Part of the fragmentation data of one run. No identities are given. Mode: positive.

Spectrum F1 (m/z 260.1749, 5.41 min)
# Peak m/z|Abund
138.0654|107
147.0645|130
159.0675|95
174.0516|195
175.0643|1000
176.0721|118
186.0495|99
188.0697|263
203.0804|80
242.1486|118
258.1972|69

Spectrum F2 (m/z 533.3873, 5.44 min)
# Peak m/z|Abund
81.0705|267
85.0329|167
95.0855|191
97.0631|458
121.1034|239
135.1195|306
153.1303|1000
155.1472|218
161.1333|403
163.1463|297
171.1402|842
179.1429|273
181.1617|579
199.1663|197

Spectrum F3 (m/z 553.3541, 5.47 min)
# Peak m/z|Abund
171.1407|202
197.0134|82
211.1315|813
238.1484|88
239.1626|94
268.1692|85
270.2271|82
286.1813|94
357.1899|1000
358.1942|134
383.2082|82
394.1459|91
407.2753|838
409.2909|125

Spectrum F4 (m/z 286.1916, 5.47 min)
# Peak m/z|Abund
146.0618|280
147.0666|248
158.0524|84
160.0741|91
170.0638|109
175.0655|977
184.0788|100
186.0567|1000
188.0735|466
189.0757|84
202.0865|141
214.0989|107
284.1646|84
284.3317|91

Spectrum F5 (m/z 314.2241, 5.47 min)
# Peak m/z|Abund
147.0676|419
174.0497|284
175.0652|1000
184.0840|213
186.0529|813
187.0653|368
188.0702|794
200.0670|277
202.0884|277
214.0895|213
228.1054|284
242.1191|232
244.1367|464
312.1947|742

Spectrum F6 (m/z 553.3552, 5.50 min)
# Peak m/z|Abund
169.0412|96
202.1098|117
211.1319|943
239.1650|192
297.2527|87
309.1614|117
326.2473|93
346.7655|132
357.1905|1000
383.2056|105
407.2746|607
408.2824|210
409.2964|297
437.2387|99

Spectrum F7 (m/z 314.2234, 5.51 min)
# Peak m/z|Abund
146.0658|316
147.0677|294
175.0641|1000
176.0759|478
184.0728|382
185.0773|221
186.0013|221
186.0594|728
187.0565|360
188.0674|625
201.0781|272
212.1170|250
215.0872|235
268.2170|382

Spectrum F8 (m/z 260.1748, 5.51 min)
# Peak m/z|Abund
119.0710|219
133.0565|124
146.0646|183
147.0600|130
160.0822|160
173.0778|201
175.0627|1000
176.0717|118
188.0667|272
189.0789|331
217.1032|189
258.1574|118

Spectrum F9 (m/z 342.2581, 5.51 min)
# Peak m/z|Abund
128.0606|191
146.0569|154
158.0593|175
159.0677|436
174.0518|160
175.0647|1000
176.0674|266
184.0750|186
187.9062|197
198.0870|170
200.0703|165
202.0881|175
257.1431|165
340.2647|420

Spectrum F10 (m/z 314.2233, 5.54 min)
# Peak m/z|Abund
146.0634|617
147.0674|224
174.0539|363
175.0645|1000
176.0654|448
186.0557|303
187.0593|403
188.0723|562
209.7744|174
214.0799|169
226.0879|134
230.1505|144
256.1215|144
258.1825|149

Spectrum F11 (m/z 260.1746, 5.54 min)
# Peak m/z|Abund
146.0606|48
147.0707|283
159.0715|112
160.0819|89
162.0592|138
175.0617|1000
176.0755|78
184.0724|82
186.0560|227
198.0882|93
200.1118|74

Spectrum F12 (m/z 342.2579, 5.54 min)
# Peak m/z|Abund
159.0609|510
161.0754|337
171.0958|388
172.0743|775
175.0595|1000
184.0811|510
186.0641|521
188.0734|837
198.0972|398
200.0740|316
210.0884|326
270.1512|347
325.2573|357
340.2404|827

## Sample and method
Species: Pseudomonas aeruginosa
MS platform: microTOF LC
Preparation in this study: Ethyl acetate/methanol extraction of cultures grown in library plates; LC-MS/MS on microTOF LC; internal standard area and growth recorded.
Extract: ethyl acetate/methanol
Strain: PA14
Genotype: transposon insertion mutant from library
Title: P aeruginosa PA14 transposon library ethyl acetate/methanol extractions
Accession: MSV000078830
